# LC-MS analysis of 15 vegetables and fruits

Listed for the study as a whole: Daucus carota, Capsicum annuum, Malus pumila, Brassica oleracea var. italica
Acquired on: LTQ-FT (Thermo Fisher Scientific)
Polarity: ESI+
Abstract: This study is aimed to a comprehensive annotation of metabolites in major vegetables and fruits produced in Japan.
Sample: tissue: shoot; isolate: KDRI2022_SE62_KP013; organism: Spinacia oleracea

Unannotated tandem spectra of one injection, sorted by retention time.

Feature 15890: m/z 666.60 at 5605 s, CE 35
649.44; 100 | 595.24; 40 | 478.09; 22 | 636.15; 20 | 623.41; 20 | 621.23; 15 | 596.25; 14 | 428.88; 14 | 345.00; 13 | 267.25; 11 | 510.94; 11 | 447.61; 10 | 573.50; 10 | 417.38; 10

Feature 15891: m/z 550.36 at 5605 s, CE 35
515.17; 100 | 357.15; 74 | 532.36; 16 | 339.30; 15 | 497.28; 10 | 533.31; 7 | 477.04; 6 | 501.15; 5 | 458.31; 4 | 277.27; 4 | 513.71; 3 | 492.11; 3 | 531.38; 3 | 479.03; 3

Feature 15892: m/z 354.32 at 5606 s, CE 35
313.15; 100 | 331.00; 40 | 336.30; 10 | 295.20; 8 | 267.12; 3

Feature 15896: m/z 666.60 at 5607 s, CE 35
595.28; 100 | 648.66; 89 | 649.49; 56 | 580.95; 48 | 412.32; 31 | 608.42; 31 | 311.21; 28 | 345.20; 27 | 625.73; 26 | 603.59; 26 | 494.53; 26 | 619.60; 24 | 639.57; 22 | 263.07; 21

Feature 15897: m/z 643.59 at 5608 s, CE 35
625.28; 100 | 335.41; 42 | 336.38; 21 | 611.31; 21 | 597.45; 18 | 626.33; 16 | 582.34; 14 | 379.23; 11 | 610.50; 10 | 522.26; 9 | 369.27; 8 | 583.33; 8 | 585.33; 8 | 545.52; 8

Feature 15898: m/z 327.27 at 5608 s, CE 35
310.19; 100 | 250.20; 8 | 314.12; 5 | 282.34; 5 | 228.07; 5 | 214.19; 4 | 292.23; 4 | 128.83; 4 | 129.94; 3 | 154.96; 3 | 142.94; 3 | 143.96; 2 | 156.05; 2 | 300.14; 2

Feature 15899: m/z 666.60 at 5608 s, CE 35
649.42; 100 | 595.06; 63 | 650.36; 57 | 345.04; 40 | 635.28; 34 | 596.07; 31 | 625.26; 27 | 428.99; 27 | 610.91; 27 | 423.55; 22 | 631.07; 21 | 535.43; 20 | 439.21; 19 | 573.55; 18

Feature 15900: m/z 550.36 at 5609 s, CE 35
357.17; 100 | 515.32; 94 | 339.30; 29 | 514.66; 20 | 532.38; 20 | 375.24; 11 | 550.03; 9 | 265.17; 9 | 491.39; 9 | 497.47; 9 | 531.32; 6 | 202.89; 5 | 533.39; 5 | 479.43; 4

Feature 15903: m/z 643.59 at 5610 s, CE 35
625.35; 100 | 607.41; 31 | 335.43; 31 | 597.44; 21 | 583.28; 18 | 485.40; 18 | 611.13; 15 | 545.22; 14 | 599.16; 14 | 387.20; 12 | 626.38; 12 | 336.40; 10 | 520.09; 9 | 593.18; 8

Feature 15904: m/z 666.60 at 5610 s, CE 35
649.42; 100 | 595.26; 78 | 451.49; 33 | 621.12; 30 | 469.49; 25 | 638.75; 24 | 569.62; 24 | 345.12; 21 | 650.52; 20 | 341.03; 20 | 423.25; 20 | 591.10; 18 | 453.41; 18 | 657.83; 17

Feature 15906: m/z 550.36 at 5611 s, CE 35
515.16; 100 | 357.22; 93 | 339.33; 23 | 532.42; 14 | 533.15; 10 | 514.38; 6 | 265.28; 6 | 531.28; 6 | 509.27; 5 | 520.82; 5 | 497.39; 5 | 482.47; 4 | 422.73; 3 | 496.69; 3

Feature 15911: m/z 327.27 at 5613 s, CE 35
310.18; 100 | 314.09; 5 | 250.30; 5 | 292.30; 5 | 214.15; 4 | 282.21; 4 | 228.18; 4 | 128.96; 3 | 300.09; 3 | 213.04; 3 | 249.38; 2 | 155.07; 2

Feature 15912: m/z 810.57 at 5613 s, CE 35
793.30; 100 | 291.22; 28 | 792.63; 26 | 547.33; 13 | 775.26; 8 | 485.20; 7 | 363.19; 5 | 749.10; 5 | 680.02; 5 | 335.12; 5 | 764.25; 5 | 339.52; 5 | 496.43; 4 | 279.07; 4

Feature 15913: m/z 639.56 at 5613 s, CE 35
621.39; 100 | 579.29; 47 | 389.30; 39 | 580.33; 23 | 611.44; 22 | 607.56; 19 | 371.21; 19 | 606.84; 18 | 589.33; 18 | 502.36; 14 | 622.36; 10 | 369.19; 9 | 596.29; 9 | 387.21; 8

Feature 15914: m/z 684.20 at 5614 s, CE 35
430.05; 100 | 428.98; 57 | 341.01; 46 | 342.05; 35 | 356.16; 17 | 355.08; 14 | 667.14; 14 | 666.37; 10 | 281.05; 6 | 282.13; 5 | 359.79; 5 | 325.08; 5 | 653.39; 5 | 358.75; 4

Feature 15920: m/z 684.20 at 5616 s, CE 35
428.98; 100 | 341.02; 51 | 355.11; 17 | 267.08; 9 | 665.41; 7 | 666.37; 7 | 325.10; 5 | 358.73; 5 | 221.02; 3 | 551.17; 3 | 358.10; 3 | 281.07; 3 | 445.02; 3 | 509.41; 2

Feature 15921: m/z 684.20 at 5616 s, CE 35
430.07; 100 | 429.01; 67 | 341.12; 47 | 342.10; 36 | 356.08; 14 | 445.84; 8 | 355.00; 7 | 358.55; 7 | 266.98; 6 | 625.27; 6 | 250.81; 5 | 325.07; 5 | 325.93; 5 | 626.61; 5

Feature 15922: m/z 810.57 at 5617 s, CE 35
793.32; 100 | 792.54; 14 | 291.23; 12 | 425.41; 8 | 769.79; 7 | 513.16; 7 | 299.29; 6 | 309.06; 6 | 247.14; 5 | 335.17; 5 | 273.19; 4 | 352.99; 4 | 355.36; 4 | 667.33; 4

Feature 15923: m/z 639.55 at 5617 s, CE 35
621.29; 100 | 579.29; 41 | 389.24; 30 | 611.36; 22 | 607.03; 22 | 406.80; 21 | 470.23; 21 | 502.19; 18 | 607.63; 13 | 595.43; 13 | 622.29; 11 | 589.22; 11 | 369.32; 9 | 371.22; 7

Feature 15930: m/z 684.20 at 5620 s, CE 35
428.96; 100 | 341.05; 56 | 355.11; 25 | 325.03; 10 | 358.47; 8 | 665.28; 5 | 250.95; 4 | 281.02; 4 | 221.04; 3 | 207.12; 3 | 266.99; 3 | 488.88; 3 | 666.33; 3

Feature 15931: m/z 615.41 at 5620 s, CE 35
599.28; 100 | 581.42; 12 | 343.53; 8 | 543.46; 7 | 559.51; 7 | 257.27; 7 | 600.10; 7 | 582.08; 6 | 588.83; 6 | 541.45; 5 | 373.23; 5 | 601.39; 5 | 335.34; 5 | 198.91; 4

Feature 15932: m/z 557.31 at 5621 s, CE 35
538.71; 100 | 539.36; 99 | 489.20; 65 | 521.17; 47 | 371.10; 42 | 453.41; 41 | 337.44; 36 | 393.65; 35 | 525.60; 34 | 355.28; 33 | 487.14; 29 | 311.15; 29 | 464.74; 27 | 425.25; 25

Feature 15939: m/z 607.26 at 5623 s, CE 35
547.29; 100 | 548.29; 43 | 577.30; 16 | 529.25; 14 | 589.22; 13 | 531.32; 6 | 549.36; 5 | 503.34; 5 | 530.35; 4 | 578.35; 4 | 575.22; 3 | 504.44; 3 | 590.31; 3 | 576.56; 3

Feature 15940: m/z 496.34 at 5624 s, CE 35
478.33; 100 | 183.99; 34

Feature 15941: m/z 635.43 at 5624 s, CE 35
617.24; 100 | 618.32; 45 | 575.29; 29 | 327.33; 27 | 619.35; 19 | 307.17; 19 | 602.93; 15 | 547.23; 12 | 410.90; 11 | 382.22; 11 | 599.42; 11 | 330.93; 11 | 381.26; 9 | 475.79; 9

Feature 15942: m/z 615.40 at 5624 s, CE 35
599.41; 100 | 335.28; 12 | 581.47; 12 | 431.27; 10 | 559.34; 10 | 225.20; 9 | 525.34; 8 | 601.21; 8 | 598.81; 8 | 309.51; 7 | 600.33; 7 | 541.31; 6 | 519.43; 5 | 310.41; 5

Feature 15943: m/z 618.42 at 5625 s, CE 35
600.36; 100 | 582.43; 28 | 601.21; 24 | 285.38; 14 | 432.15; 13 | 601.81; 10 | 313.52; 8 | 376.44; 8 | 225.16; 8 | 458.73; 7 | 271.19; 7 | 195.04; 6 | 233.21; 6 | 542.45; 6

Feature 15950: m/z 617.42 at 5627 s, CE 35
599.40; 100 | 431.36; 26 | 581.48; 16 | 497.21; 15 | 221.15; 9 | 391.56; 9 | 309.42; 9 | 377.25; 7 | 390.43; 7 | 265.39; 7 | 196.99; 7 | 571.05; 6 | 363.87; 6 | 273.31; 6

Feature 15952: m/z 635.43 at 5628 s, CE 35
617.23; 100 | 618.24; 80 | 382.21; 68 | 599.22; 52 | 327.28; 50 | 381.23; 50 | 575.45; 37 | 603.34; 35 | 449.27; 16 | 600.05; 15 | 287.02; 15 | 304.99; 15 | 487.59; 15 | 379.92; 14

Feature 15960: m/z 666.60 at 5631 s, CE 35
648.42; 100 | 330.35; 30 | 631.08; 29 | 345.02; 28 | 554.47; 24 | 445.27; 23 | 606.61; 21 | 454.25; 20 | 649.48; 19 | 603.55; 17 | 328.24; 17 | 581.61; 16 | 633.34; 16 | 607.25; 16
